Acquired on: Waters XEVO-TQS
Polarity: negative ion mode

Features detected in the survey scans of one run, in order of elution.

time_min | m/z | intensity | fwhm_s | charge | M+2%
6.87 | 310.237 | 3.8e6 | 26 | - | -
6.87 | 301.915 | 3.7e6 | 132 | - | -
6.87 | 316.831 | 3.4e6 | 21 | - | -
6.87 | 278.485 | 3.2e6 | 18 | - | -
6.87 | 295.193 | 2.9e6 | 32 | - | -
6.87 | 279.189 | 2.8e6 | 21 | - | -
6.87 | 324.577 | 2.8e6 | 155 | - | -
6.87 | 74.256 | 2.7e6 | 16 | - | -
6.87 | 390.321 | 2.7e6 | 16 | - | -
6.87 | 401.395 | 2.6e6 | 26 | - | -
6.87 | 297.306 | 1.9e6 | 13 | - | -
6.87 | 73.552 | 1.9e6 | 18 | - | -
6.91 | 312.478 | 9.1e6 | 24 | - | -
6.91 | 312.926 | 9.0e6 | 21 | - | -
6.91 | 314.462 | 7.8e6 | 26 | - | -
6.91 | 312.542 | 7.7e6 | 32 | - | -
6.91 | 312.734 | 7.6e6 | 26 | - | -
6.91 | 310.493 | 7.6e6 | 21 | - | -
6.91 | 212.417 | 7.1e6 | 40 | - | -
6.91 | 312.414 | 7.0e6 | 21 | - | -
6.91 | 312.606 | 6.7e6 | 24 | - | -
6.91 | 213.121 | 6.7e6 | 32 | - | -
6.91 | 312.862 | 6.5e6 | 21 | - | -
6.91 | 310.749 | 6.4e6 | 37 | - | -
6.91 | 311.070 | 5.4e6 | 26 | - | -
6.91 | 310.301 | 5.3e6 | 29 | - | -
6.91 | 258.255 | 4.6e6 | 21 | - | -
6.91 | 278.997 | 4.3e6 | 24 | - | -
6.91 | 301.275 | 4.0e6 | 32 | - | -
6.91 | 316.639 | 3.7e6 | 18 | - | -
6.91 | 215.298 | 3.1e6 | 24 | - | -
6.91 | 301.211 | 2.9e6 | 32 | - | -
6.91 | 403.124 | 2.9e6 | 16 | - | -
6.91 | 310.173 | 2.5e6 | 42 | - | -
6.91 | 313.118 | 1.9e6 | 21 | - | -
6.96 | 214.466 | 1.2e7 | 26 | - | -
6.96 | 212.801 | 1.0e7 | 40 | - | -
6.96 | 212.993 | 9.7e6 | 53 | - | -
6.96 | 215.170 | 7.8e6 | 29 | - | -
6.96 | 312.670 | 7.7e6 | 24 | - | -
6.96 | 312.798 | 7.5e6 | 21 | - | -
6.96 | 310.685 | 7.0e6 | 29 | - | -
6.96 | 221.636 | 6.7e6 | 34 | - | -
6.96 | 314.398 | 6.3e6 | 21 | - | -
6.96 | 212.289 | 5.6e6 | 29 | - | -
6.96 | 303.836 | 5.5e6 | 71 | - | -
6.96 | 214.274 | 5.3e6 | 34 | - | -
6.96 | 314.910 | 5.3e6 | 26 | - | -
6.96 | 223.301 | 5.2e6 | 24 | - | -
6.96 | 312.990 | 4.8e6 | 21 | - | -
6.96 | 314.142 | 4.3e6 | 26 | - | -
6.96 | 301.403 | 3.8e6 | 37 | - | -
6.96 | 310.429 | 3.1e6 | 26 | - | -
6.96 | 310.365 | 2.9e6 | 26 | - | -
6.96 | 301.787 | 2.8e6 | 47 | - | -
6.96 | 212.225 | 2.7e6 | 74 | - | -
6.96 | 138.921 | 2.5e6 | 34 | - | -
6.96 | 312.030 | 2.0e6 | 18 | - | -
7.00 | 117.601 | 1.2e7 | 21 | - | -
7.00 | 117.473 | 1.2e7 | 21 | - | -
7.00 | 147.115 | 1.2e7 | 8 | - | -
7.00 | 223.877 | 1.1e7 | 21 | - | -
7.00 | 147.179 | 1.1e7 | 8 | - | -
7.00 | 224.005 | 1.1e7 | 29 | - | -
7.00 | 223.941 | 1.0e7 | 13 | - | -
7.00 | 223.621 | 9.5e6 | 26 | - | -
7.00 | 223.749 | 9.3e6 | 24 | - | -
7.00 | 310.813 | 8.9e6 | 26 | - | -
7.00 | 223.685 | 8.8e6 | 26 | - | -
7.00 | 223.429 | 8.5e6 | 24 | - | -
7.00 | 257.935 | 8.2e6 | 18 | - | -
7.00 | 223.365 | 7.6e6 | 32 | - | -
7.00 | 221.828 | 7.2e6 | 24 | - | -
7.00 | 225.861 | 6.7e6 | 21 | - | -
7.00 | 314.206 | 6.5e6 | 26 | - | -
7.00 | 221.572 | 6.4e6 | 26 | - | -
7.00 | 303.451 | 6.3e6 | 76 | - | -
7.00 | 310.941 | 6.0e6 | 148 | - | -
7.00 | 225.989 | 5.8e6 | 21 | - | -
7.00 | 312.222 | 5.8e6 | 37 | - | -
7.00 | 221.764 | 5.8e6 | 24 | - | -
7.00 | 258.191 | 5.6e6 | 18 | - | -
7.00 | 303.644 | 5.4e6 | 32 | - | -
7.00 | 221.444 | 5.3e6 | 29 | - | -
7.00 | 304.028 | 5.0e6 | 45 | - | -
7.00 | 303.900 | 4.9e6 | 37 | - | -
7.00 | 221.892 | 4.9e6 | 32 | - | -
7.00 | 306.012 | 4.8e6 | 37 | - | -
7.00 | 223.237 | 4.6e6 | 21 | - | -
7.00 | 225.477 | 4.5e6 | 18 | - | -
7.00 | 222.084 | 4.5e6 | 29 | - | -
7.00 | 119.137 | 4.4e6 | 24 | - | -
7.00 | 222.020 | 4.3e6 | 29 | - | -
7.00 | 215.234 | 4.2e6 | 29 | - | -
7.00 | 225.285 | 4.0e6 | 26 | - | -
7.00 | 316.447 | 3.9e6 | 16 | - | -
7.00 | 313.054 | 3.6e6 | 24 | - | -
7.00 | 258.319 | 3.5e6 | 16 | - | -
7.00 | 312.094 | 3.5e6 | 37 | - | -
7.00 | 225.413 | 3.5e6 | 24 | - | -
7.00 | 221.252 | 3.5e6 | 21 | - | -
7.00 | 303.131 | 3.4e6 | 84 | - | -
7.00 | 339.429 | 3.3e6 | 108 | - | -
7.00 | 316.511 | 3.3e6 | 16 | - | -
7.00 | 311.454 | 3.3e6 | 47 | - | -
7.00 | 73.936 | 3.1e6 | 21 | - | -
7.00 | 98.394 | 2.9e6 | 16 | - | -
7.00 | 222.148 | 2.9e6 | 21 | - | -
7.00 | 138.664 | 2.0e6 | 26 | - | -
7.05 | 225.733 | 8.0e6 | 24 | - | -
7.05 | 223.493 | 7.9e6 | 26 | - | -
7.05 | 224.069 | 7.5e6 | 16 | - | -
7.05 | 98.458 | 7.5e6 | 21 | - | -
7.05 | 257.743 | 7.4e6 | 18 | - | -
7.05 | 225.669 | 6.7e6 | 24 | - | -
7.05 | 314.718 | 6.6e6 | 26 | - | -
7.05 | 391.153 | 6.5e6 | 11 | - | -
7.05 | 314.590 | 6.4e6 | 26 | - | -
7.05 | 257.807 | 6.4e6 | 21 | - | -
7.05 | 225.925 | 5.6e6 | 24 | - | -
7.05 | 390.449 | 5.5e6 | 18 | - | -
7.05 | 311.005 | 5.3e6 | 42 | - | -
7.05 | 225.541 | 5.3e6 | 24 | - | -
7.05 | 303.708 | 5.2e6 | 50 | - | -
7.05 | 305.564 | 5.2e6 | 45 | - | -
7.05 | 221.380 | 5.2e6 | 29 | - | -
7.05 | 314.270 | 5.1e6 | 24 | - | -
7.05 | 257.999 | 4.9e6 | 18 | - | -
7.05 | 118.881 | 4.8e6 | 21 | - | -
7.05 | 339.109 | 4.4e6 | 61 | - | -
7.05 | 225.349 | 4.4e6 | 21 | - | -
7.05 | 226.053 | 4.4e6 | 18 | - | -
7.05 | 391.281 | 4.4e6 | 18 | - | -
7.05 | 305.756 | 4.4e6 | 42 | - | -
7.05 | 305.948 | 4.1e6 | 29 | - | -
7.05 | 214.210 | 4.0e6 | 29 | - | -
7.05 | 226.117 | 3.9e6 | 16 | - | -
7.05 | 305.308 | 3.5e6 | 42 | - | -
7.05 | 216.258 | 3.1e6 | 37 | - | -
7.05 | 304.092 | 2.7e6 | 24 | - | -
7.05 | 118.433 | 2.7e6 | 18 | - | -
7.05 | 73.680 | 2.2e6 | 18 | - | -
7.09 | 212.673 | 1.1e7 | 29 | - | -
7.09 | 215.106 | 1.0e7 | 32 | - | -
7.09 | 214.402 | 8.7e6 | 37 | - | -
7.09 | 214.338 | 8.7e6 | 32 | - | -
7.09 | 315.039 | 4.7e6 | 32 | - | -
7.09 | 314.975 | 4.6e6 | 34 | - | -
7.09 | 316.575 | 3.5e6 | 24 | - | -
7.09 | 118.625 | 3.4e6 | 24 | - | -
7.09 | 301.723 | 3.3e6 | 18 | - | -
7.09 | 316.383 | 3.1e6 | 29 | - | -
7.09 | 138.857 | 2.1e6 | 18 | - | -
7.09 | 127.717 | 1.7e6 | 21 | - | -
7.13 | 212.929 | 1.2e7 | 32 | - | -
7.13 | 212.737 | 1.1e7 | 34 | - | -
7.13 | 212.609 | 1.0e7 | 55 | - | -
7.13 | 213.057 | 8.9e6 | 34 | - | -
7.13 | 212.481 | 8.5e6 | 37 | - | -
7.13 | 212.353 | 6.4e6 | 34 | - | -
7.13 | 303.579 | 5.2e6 | 37 | - | -
7.13 | 301.979 | 3.0e6 | 121 | - | -
7.13 | 127.909 | 2.9e6 | 18 | - | -
7.13 | 305.180 | 2.8e6 | 105 | - | -
7.13 | 134.759 | 2.3e6 | 29 | - | -
7.18 | 146.091 | 1.2e7 | 11 | - | -
7.18 | 146.155 | 1.2e7 | 11 | - | -
7.18 | 145.771 | 1.2e7 | 11 | - | -
7.18 | 145.963 | 1.1e7 | 11 | - | -
7.18 | 147.308 | 1.1e7 | 8 | - | -
7.18 | 145.707 | 1.1e7 | 11 | - | -
7.18 | 146.219 | 1.1e7 | 11 | - | -
7.18 | 146.539 | 1.0e7 | 18 | - | -
7.18 | 146.475 | 9.8e6 | 11 | - | -
7.18 | 146.283 | 8.4e6 | 11 | - | -
7.18 | 145.579 | 8.2e6 | 8 | - | -
7.18 | 146.347 | 6.9e6 | 8 | - | -
7.18 | 146.411 | 6.7e6 | 11 | - | -
7.18 | 145.515 | 5.1e6 | 13 | - | -
7.18 | 303.964 | 5.0e6 | 34 | - | -
7.18 | 303.195 | 4.2e6 | 24 | - | -
7.18 | 128.037 | 4.2e6 | 21 | - | -
7.18 | 301.531 | 4.0e6 | 37 | - | -
7.18 | 127.845 | 2.6e6 | 18 | - | -
7.18 | 138.792 | 2.1e6 | 18 | - | -
7.22 | 255.118 | 6.5e6 | 82 | - | -
7.22 | 201.150 | 2.5e6 | 24 | - | -
7.22 | 200.958 | 2.2e6 | 16 | - | -
7.27 | 255.310 | 6.3e6 | 34 | - | -
7.27 | 282.774 | 4.5e6 | 21 | - | -
7.27 | 255.566 | 2.6e6 | 26 | - | -
7.31 | 141.033 | 3.6e6 | 42 | - | -
7.31 | 217.347 | 3.4e6 | 34 | - | -
7.31 | 140.649 | 2.7e6 | 40 | - | -
7.31 | 164.978 | 2.2e6 | 40 | - | -
7.31 | 140.521 | 2.0e6 | 37 | - | -
7.31 | 297.306 | 1.7e6 | 24 | - | -
7.31 | 394.418 | 1.4e6 | 18 | - | -
7.35 | 140.905 | 5.8e6 | 29 | - | -
7.35 | 207.808 | 5.6e6 | 18 | - | -
7.35 | 61.835 | 4.8e6 | 32 | - | -
7.35 | 140.969 | 4.6e6 | 37 | - | -
7.35 | 62.091 | 3.3e6 | 40 | - | -
7.35 | 141.097 | 3.3e6 | 47 | - | -
7.35 | 207.360 | 2.5e6 | 26 | - | -
7.35 | 450.494 | 2.2e6 | 18 | - | -
7.35 | 392.625 | 1.8e6 | 21 | - | -
7.35 | 164.529 | 1.7e6 | 26 | - | -
7.40 | 132.902 | 8.0e6 | 16 | - | -
7.40 | 133.094 | 6.7e6 | 26 | - | -
7.40 | 132.838 | 6.5e6 | 29 | - | -
7.40 | 283.542 | 4.0e6 | 34 | - | -
7.40 | 178.870 | 3.0e6 | 42 | - | -
7.40 | 200.829 | 2.8e6 | 40 | - | -
7.40 | 135.015 | 2.3e6 | 45 | - | -
7.40 | 294.169 | 1.9e6 | 24 | - | -
7.40 | 172.916 | 1.6e6 | 21 | - | -
7.44 | 133.030 | 1.0e7 | 21 | - | -
7.44 | 132.966 | 1.0e7 | 21 | - | -
7.44 | 133.158 | 7.5e6 | 24 | - | -
7.44 | 132.774 | 6.6e6 | 34 | - | -
7.44 | 133.223 | 6.1e6 | 18 | - | -
7.44 | 132.710 | 5.2e6 | 32 | - | -
7.44 | 132.582 | 5.2e6 | 32 | - | -
7.44 | 140.777 | 4.8e6 | 45 | - | -
7.44 | 132.646 | 4.4e6 | 37 | - | -
7.44 | 141.225 | 3.4e6 | 45 | - | -
7.44 | 133.351 | 2.9e6 | 24 | - | -
7.44 | 61.707 | 2.7e6 | 45 | - | -
7.44 | 61.579 | 2.6e6 | 26 | - | -
7.44 | 94.616 | 2.5e6 | 40 | - | -
7.44 | 208.192 | 2.4e6 | 32 | - | -
7.44 | 178.742 | 2.0e6 | 24 | - | -
7.48 | 61.963 | 4.5e6 | 37 | - | -
7.48 | 133.287 | 4.5e6 | 37 | - | -
7.48 | 140.841 | 3.8e6 | 42 | - | -
7.48 | 141.161 | 3.7e6 | 47 | - | -
7.48 | 94.488 | 2.5e6 | 32 | - | -
7.48 | 178.934 | 2.4e6 | 45 | - | -
7.48 | 200.894 | 2.3e6 | 42 | - | -
7.48 | 296.474 | 2.2e6 | 26 | - | -
7.48 | 95.000 | 2.1e6 | 45 | - | -
7.48 | 178.614 | 2.1e6 | 29 | - | -
7.48 | 165.298 | 1.9e6 | 21 | - | -
7.48 | 61.451 | 1.8e6 | 21 | - | -
7.48 | 295.193 | 1.6e6 | 16 | - | -
7.48 | 301.211 | 1.4e6 | 13 | - | -
7.53 | 165.042 | 3.2e6 | 24 | - | -
7.53 | 172.852 | 2.2e6 | 16 | - | -
7.53 | 154.862 | 1.4e6 | 16 | - | -
7.57 | 62.027 | 3.8e6 | 40 | - | -
7.57 | 292.249 | 3.6e6 | 21 | - | -
7.57 | 132.518 | 3.2e6 | 40 | - | -
7.57 | 165.234 | 3.1e6 | 21 | - | -
7.57 | 94.936 | 3.0e6 | 45 | - | -
7.57 | 94.680 | 3.0e6 | 40 | - | -
7.57 | 61.515 | 2.9e6 | 26 | - | -
7.57 | 140.713 | 2.8e6 | 45 | - | -
7.57 | 132.454 | 2.4e6 | 16 | - | -
7.57 | 137.000 | 1.3e6 | 18 | - | -
7.62 | 61.771 | 4.6e6 | 26 | - | -
7.62 | 61.899 | 4.0e6 | 42 | - | -
7.62 | 62.155 | 3.9e6 | 21 | - | -
7.62 | 62.219 | 3.6e6 | 24 | - | -
7.62 | 449.789 | 3.3e6 | 24 | - | -
7.62 | 140.585 | 2.7e6 | 40 | - | -
7.62 | 95.192 | 2.4e6 | 45 | - | -
7.62 | 450.045 | 2.1e6 | 24 | - | -
7.66 | 164.850 | 3.5e6 | 42 | - | -
7.66 | 178.998 | 3.4e6 | 90 | - | -
7.66 | 94.744 | 3.1e6 | 42 | - | -
7.66 | 165.170 | 3.1e6 | 29 | - | -
7.66 | 125.412 | 2.9e6 | 84 | - | -
7.66 | 164.786 | 2.9e6 | 42 | - | -
7.66 | 95.128 | 2.8e6 | 32 | - | -
7.66 | 256.270 | 1.5e6 | 26 | - | -
7.70 | 94.872 | 4.3e6 | 42 | - | -
7.70 | 253.005 | 3.0e6 | 13 | - | -
7.70 | 450.558 | 1.9e6 | 45 | - | -
7.70 | 256.014 | 1.8e6 | 13 | - | -
7.70 | 338.725 | 1.7e6 | 42 | - | -
7.75 | 174.645 | 1.2e7 | 21 | - | -
7.75 | 174.837 | 1.2e7 | 21 | - | -
7.75 | 174.965 | 1.1e7 | 13 | - | -
7.75 | 174.901 | 1.1e7 | 18 | - | -
7.75 | 175.029 | 1.0e7 | 16 | - | -
7.75 | 175.093 | 9.1e6 | 8 | - | -
7.75 | 174.517 | 8.9e6 | 13 | - | -
7.75 | 174.581 | 8.9e6 | 11 | - | -
7.75 | 174.453 | 8.8e6 | 8 | - | -
7.75 | 175.157 | 6.5e6 | 13 | - | -
7.75 | 174.389 | 4.6e6 | 13 | - | -
7.75 | 98.778 | 4.2e6 | 16 | - | -
7.75 | 252.813 | 3.5e6 | 11 | - | -
7.75 | 94.808 | 3.2e6 | 24 | - | -
7.75 | 174.325 | 3.0e6 | 26 | - | -
7.75 | 94.552 | 2.5e6 | 37 | - | -
7.75 | 201.022 | 1.8e6 | 42 | - | -
7.75 | 196.924 | 1.8e6 | 18 | - | -
7.79 | 194.940 | 9.7e6 | 13 | - | -
7.79 | 194.812 | 9.3e6 | 13 | - | -
7.79 | 194.876 | 8.8e6 | 13 | - | -
7.79 | 195.004 | 8.4e6 | 13 | - | -
7.79 | 96.345 | 8.2e6 | 18 | - | -
7.79 | 194.748 | 7.8e6 | 13 | - | -
7.79 | 194.491 | 7.8e6 | 13 | - | -
7.79 | 175.221 | 7.6e6 | 21 | - | -
7.79 | 194.555 | 6.3e6 | 21 | - | -
7.79 | 194.427 | 5.7e6 | 32 | - | -
7.79 | 195.260 | 4.6e6 | 26 | - | -
7.79 | 282.646 | 3.8e6 | 50 | - | -
7.79 | 197.052 | 3.0e6 | 26 | - | -
7.79 | 196.988 | 2.3e6 | 18 | - | -
7.79 | 196.860 | 2.2e6 | 16 | - | -
7.79 | 253.261 | 2.2e6 | 13 | - | -
7.79 | 178.678 | 2.1e6 | 45 | - | -
7.79 | 119.265 | 2.1e6 | 18 | - | -
7.79 | 197.180 | 2.1e6 | 21 | - | -
7.79 | 200.701 | 2.0e6 | 34 | - | -
7.79 | 201.214 | 1.9e6 | 32 | - | -
7.79 | 196.668 | 1.8e6 | 16 | - | -
7.79 | 118.945 | 1.5e6 | 11 | - | -
7.84 | 95.064 | 3.1e6 | 45 | - | -
7.84 | 311.390 | 2.5e6 | 34 | - | -
7.84 | 196.604 | 2.4e6 | 13 | - | -
7.84 | 338.853 | 2.0e6 | 34 | - | -
7.97 | 195.132 | 7.9e6 | 26 | - | -
7.97 | 215.234 | 3.4e6 | 18 | - | -
7.97 | 314.334 | 2.8e6 | 18 | - | -
7.97 | 305.244 | 1.9e6 | 37 | - | -
8.01 | 214.530 | 1.1e7 | 16 | - | -
8.01 | 294.617 | 9.9e6 | 13 | - | -
8.01 | 205.311 | 9.9e6 | 18 | - | -
8.01 | 212.737 | 9.8e6 | 18 | - | -
8.01 | 206.207 | 9.6e6 | 13 | - | -
8.01 | 212.545 | 9.4e6 | 13 | - | -
8.01 | 294.809 | 9.3e6 | 13 | - | -
8.01 | 177.270 | 9.2e6 | 11 | - | -
8.01 | 115.296 | 9.1e6 | 16 | - | -
8.01 | 294.489 | 9.0e6 | 13 | - | -
8.01 | 294.873 | 8.8e6 | 11 | - | -
8.01 | 292.697 | 8.7e6 | 11 | - | -
8.01 | 194.684 | 8.2e6 | 26 | - | -
8.01 | 294.681 | 8.2e6 | 11 | - | -
8.01 | 294.425 | 8.2e6 | 13 | - | -
8.01 | 294.297 | 8.2e6 | 13 | - | -
8.01 | 194.619 | 8.0e6 | 26 | - | -
8.01 | 292.761 | 7.9e6 | 13 | - | -
8.01 | 294.553 | 7.9e6 | 13 | - | -
8.01 | 254.990 | 7.8e6 | 66 | - | -
8.01 | 194.876 | 7.5e6 | 11 | - | -
8.01 | 254.798 | 7.4e6 | 63 | - | -
8.01 | 292.505 | 7.4e6 | 13 | - | -
8.01 | 195.004 | 7.3e6 | 11 | - | -
8.01 | 294.745 | 7.3e6 | 11 | - | -
8.01 | 215.106 | 7.3e6 | 11 | - | -
8.01 | 195.068 | 7.3e6 | 11 | - | -
8.01 | 294.937 | 7.0e6 | 13 | - | -
8.01 | 295.001 | 6.6e6 | 13 | - | -
8.01 | 292.953 | 6.6e6 | 11 | - | -
8.01 | 176.373 | 6.5e6 | 11 | - | -
8.01 | 292.569 | 6.4e6 | 13 | - | -
8.01 | 296.794 | 6.4e6 | 16 | - | -
8.01 | 292.633 | 6.3e6 | 11 | - | -
8.01 | 254.670 | 6.3e6 | 16 | - | -
8.01 | 292.825 | 6.2e6 | 16 | - | -
8.01 | 125.924 | 6.1e6 | 21 | - | -
8.01 | 292.377 | 5.9e6 | 13 | - | -
8.01 | 293.017 | 5.7e6 | 18 | - | -
8.01 | 296.986 | 5.6e6 | 16 | - | -
8.01 | 207.552 | 5.3e6 | 13 | - | -
8.01 | 208.000 | 5.3e6 | 16 | - | -
8.01 | 207.680 | 5.3e6 | 16 | - | -
8.01 | 303.644 | 5.3e6 | 16 | - | -
8.01 | 296.730 | 5.3e6 | 13 | - | -
8.01 | 296.666 | 5.3e6 | 11 | - | -
8.01 | 254.606 | 5.2e6 | 16 | - | -
8.01 | 205.247 | 5.1e6 | 18 | - | -
8.01 | 204.287 | 5.1e6 | 13 | - | -
8.01 | 195.196 | 4.9e6 | 16 | - | -
8.01 | 114.336 | 4.8e6 | 32 | - | -
8.01 | 292.312 | 4.7e6 | 21 | - | -
8.01 | 296.410 | 4.7e6 | 11 | - | -
8.01 | 296.538 | 4.6e6 | 16 | - | -
8.01 | 296.346 | 4.5e6 | 18 | - | -
8.01 | 314.847 | 4.5e6 | 13 | - | -
8.01 | 296.858 | 4.3e6 | 21 | - | -
8.01 | 206.271 | 3.9e6 | 16 | - | -
8.01 | 296.474 | 3.7e6 | 13 | - | -
8.01 | 314.590 | 3.5e6 | 34 | - | -
8.01 | 254.542 | 3.5e6 | 32 | - | -
8.01 | 301.915 | 3.5e6 | 24 | - | -
8.01 | 292.249 | 3.4e6 | 11 | - | -
8.01 | 314.398 | 3.4e6 | 13 | - | -
8.01 | 315.039 | 3.2e6 | 18 | - | -
8.01 | 314.975 | 3.0e6 | 16 | - | -
8.01 | 305.500 | 2.9e6 | 13 | - | -
8.01 | 301.467 | 2.8e6 | 29 | - | -
8.01 | 314.270 | 2.3e6 | 16 | - | -
8.01 | 206.335 | 2.3e6 | 58 | - | -
